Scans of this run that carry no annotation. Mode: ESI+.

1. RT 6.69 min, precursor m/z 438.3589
m/e                RelativeIntensity
-------------------------------------
133.0850           18
149.0505           3
177.1101           9
183.2068           5
195.1226           4
221.1358           8
239.1472           77
240.1510           16
271.2671           4
315.2885           5
377.3282           3
421.3499           100
422.3559           25
423.3567           4

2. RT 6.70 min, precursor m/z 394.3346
m/e                RelativeIntensity
-------------------------------------
89.0572            5
113.1288           6
127.1464           6
133.0843           15
151.0956           6
177.1118           17
183.2085           5
195.1206           100
196.1254           14
221.1372           6
375.2874           5
377.3235           86
378.3253           29
379.3275           9

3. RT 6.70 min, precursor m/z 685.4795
m/e                RelativeIntensity
-------------------------------------
111.1141           28
133.0838           97
177.1109           100
221.1356           25
253.1929           21
265.1634           45
271.2625           55
309.1903           38
315.2860           57
327.2036           35
341.1658           21
353.2135           21
503.3045           47
641.4830           28

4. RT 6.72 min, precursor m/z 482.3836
m/e                RelativeIntensity
-------------------------------------
133.0373           21
155.0400           3
177.0479           16
183.1420           5
195.0520           5
221.0593           6
239.0619           5
271.1638           9
283.0723           54
284.0758           11
315.1751           3
465.2114           100
466.2125           23
467.2170           5

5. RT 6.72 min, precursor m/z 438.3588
m/e                RelativeIntensity
-------------------------------------
133.0368           18
151.0432           3
155.0445           3
177.0475           8
183.1426           3
195.0486           3
221.0583           4
239.0618           56
240.0641           7
271.1595           4
421.2007           100
422.2050           16

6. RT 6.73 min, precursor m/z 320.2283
m/e                RelativeIntensity
-------------------------------------
89.8687            4
98.9364            3
144.9815           100
145.9850           13
172.9587           5
201.0030           44
202.0054           10
209.9239           3
219.0014           5
228.9778           6
298.9628           3
303.0005           6
317.6975           4
317.9805           10

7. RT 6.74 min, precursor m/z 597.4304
m/e                RelativeIntensity
-------------------------------------
113.0523           13
132.9906           100
176.9852           59
177.9896           12
183.0791           12
220.9815           41
227.0724           16
264.9692           15
271.0658           17
282.9733           14
308.9635           12
315.0649           26
414.9543           45
415.9686           14

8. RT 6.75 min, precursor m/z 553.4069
m/e                RelativeIntensity
-------------------------------------
117.0496           26
133.0374           100
175.0330           15
177.0465           87
183.1458           27
221.0585           54
271.1670           23
283.0733           27
315.1771           34
327.0822           28
371.0942           98
372.0960           19
465.2117           13
509.2233           18

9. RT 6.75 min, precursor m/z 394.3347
m/e                RelativeIntensity
-------------------------------------
127.1002           9
133.0367           19
177.0468           12
183.1407           4
195.0522           100
196.0548           10
301.1697           3
377.1895           55
378.1931           15

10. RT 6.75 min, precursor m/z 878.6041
m/e                RelativeIntensity
-------------------------------------
133.0372           97
135.0697           41
167.0285           87
177.0475           90
203.0180           39
226.0538           39
251.0234           44
307.0418           41
427.0921           43
629.7349           44
861.3021           100
862.2990           80
863.3051           43
876.2639           54

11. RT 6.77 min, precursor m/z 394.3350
m/e                RelativeIntensity
-------------------------------------
107.0688           3
133.0841           22
151.0973           3
177.1102           10
183.2087           3
195.1213           100
196.1261           7
197.1259           3
377.3241           62
378.3263           13

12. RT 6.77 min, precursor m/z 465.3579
m/e                RelativeIntensity
-------------------------------------
133.0848           64
134.0867           11
177.1106           28
183.2083           8
221.1366           11
227.2321           8
239.1469           21
265.1627           8
271.2604           10
283.1733           100
284.1745           11
315.2882           10
348.7399           7
362.7185           5

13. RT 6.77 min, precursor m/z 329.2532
m/e                RelativeIntensity
-------------------------------------
105.0322           12
121.1003           25
123.1159           16
135.1151           20
137.1300           21
139.1102           14
149.0576           82
149.1283           16
163.1460           16
219.2093           100
220.2087           34
237.2181           69
238.2224           13
311.2577           55

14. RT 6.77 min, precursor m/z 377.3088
m/e                RelativeIntensity
-------------------------------------
107.0724           7
127.1492           14
132.1233           9
133.0840           42
141.1645           8
177.1116           26
183.2067           15
194.9090           7
195.1216           100
196.1212           20
205.1262           7
255.1616           8
271.2619           9
341.2730           7

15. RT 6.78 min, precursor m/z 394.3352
m/e                RelativeIntensity
-------------------------------------
133.0843           18
177.1108           9
195.1217           100
196.1243           12
377.3242           54
378.3275           13

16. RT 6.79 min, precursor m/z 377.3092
m/e                RelativeIntensity
-------------------------------------
105.0306           6
111.1163           8
127.1492           5
133.0840           39
134.0925           5
141.1640           7
151.0961           13
177.0898           11
177.1102           12
178.1150           7
195.1215           100
196.1257           5
197.1271           6
341.2178           6

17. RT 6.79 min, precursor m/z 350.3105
m/e                RelativeIntensity
-------------------------------------
127.1477           4
133.0852           12
134.0838           4
151.0950           100
152.0977           5
333.2968           32
334.3006           8

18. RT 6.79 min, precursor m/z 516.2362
m/e                RelativeIntensity
-------------------------------------
105.0323           23
123.0421           4
177.0898           100
178.0935           14
179.0945           3
377.1948           29
378.1964           5

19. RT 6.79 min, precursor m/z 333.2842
m/e                RelativeIntensity
-------------------------------------
89.0587            9
105.0320           31
107.0687           14
125.0938           7
127.1433           7
143.0847           7
149.0584           100
150.0620           13
151.0955           55
152.1006           13
163.1486           9
189.0362           7
281.1305           9
301.2527           8

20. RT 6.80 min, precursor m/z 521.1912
m/e                RelativeIntensity
-------------------------------------
105.0327           58
123.1152           22
149.0960           28
177.0865           100
179.0941           58
180.0991           22
219.1833           25
221.1352           31
267.2584           22
362.1314           25
371.2278           23
457.1571           23
499.1854           27
500.1652           22

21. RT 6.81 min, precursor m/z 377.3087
m/e                RelativeIntensity
-------------------------------------
133.0844           68
134.0868           9
141.1608           6
151.0954           15
177.1109           29
183.2063           9
184.2122           6
195.1206           100
196.1243           17
251.0842           6
263.0885           6
337.1533           6
358.2149           6
363.3052           7

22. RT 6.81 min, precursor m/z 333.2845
m/e                RelativeIntensity
-------------------------------------
105.0295           9
107.0683           6
127.1479           7
133.0861           14
134.0866           9
143.1060           7
149.0582           95
150.0595           7
151.0944           100
152.0976           12
183.2128           6
185.0770           10
216.0189           7
299.6776           6

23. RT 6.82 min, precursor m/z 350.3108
m/e                RelativeIntensity
-------------------------------------
127.1447           9
133.0846           14
151.0948           100
152.1013           10
333.2964           23
334.3014           9

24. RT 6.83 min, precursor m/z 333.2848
m/e                RelativeIntensity
-------------------------------------
105.0320           15
107.0684           6
109.0989           5
127.1478           5
133.0836           12
149.0587           100
150.0635           7
151.0948           34
209.1173           5
228.2045           5
245.2275           5
277.1707           6
288.7009           5
309.7170           5

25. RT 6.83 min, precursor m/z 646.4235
m/e                RelativeIntensity
-------------------------------------
94.0631            15
120.0811           10
138.0887           25
149.0589           10
343.1527           8
436.3694           14
448.3769           11
466.3879           100
467.3906           38
468.3970           13
484.3981           24
485.3976           9
628.4415           25
629.4420           22

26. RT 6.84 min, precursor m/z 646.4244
m/e                RelativeIntensity
-------------------------------------
126.0922           5
138.0894           14
163.0761           9
337.1039           14
448.3745           6
466.3860           100
467.3910           25
468.3976           11
484.3981           27
485.4021           8
628.4362           29
629.4372           14
630.4484           7
643.5138           9

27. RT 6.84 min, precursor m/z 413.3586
m/e                RelativeIntensity
-------------------------------------
91.0559            29
95.0843            43
105.0701           34
119.0825           18
133.0997           24
147.1160           22
159.1148           23
199.1516           19
213.1551           22
215.1767           22
241.1918           31
255.2129           25
395.3634           100
396.3643           45

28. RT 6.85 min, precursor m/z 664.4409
m/e                RelativeIntensity
-------------------------------------
111.0470           23
210.1226           21
325.1924           29
326.2328           18
333.3046           18
337.1034           21
337.2005           25
365.1340           100
366.1387           31
384.2007           18
431.2843           18
470.3449           20
537.3494           21
660.5192           28

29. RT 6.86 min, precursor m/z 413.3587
m/e                RelativeIntensity
-------------------------------------
107.0848           13
109.1005           19
129.0651           12
160.1154           13
173.1307           14
185.1311           11
198.1335           13
201.1598           12
241.1888           12
247.2410           11
255.2109           23
297.2576           11
395.3634           100
396.3680           58

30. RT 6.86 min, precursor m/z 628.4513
m/e                RelativeIntensity
-------------------------------------
106.0717           13
107.0907           11
133.0824           11
137.1334           17
145.0485           15
261.1101           13
337.1023           19
395.3685           21
413.3751           100
414.3817           57
415.3857           22
431.3891           37
432.3862           15
436.3947           12

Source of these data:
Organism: Homo sapiens
MS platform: maXis
Preparation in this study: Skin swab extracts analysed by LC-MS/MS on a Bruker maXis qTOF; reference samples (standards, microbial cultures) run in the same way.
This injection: material: skin swab
Study: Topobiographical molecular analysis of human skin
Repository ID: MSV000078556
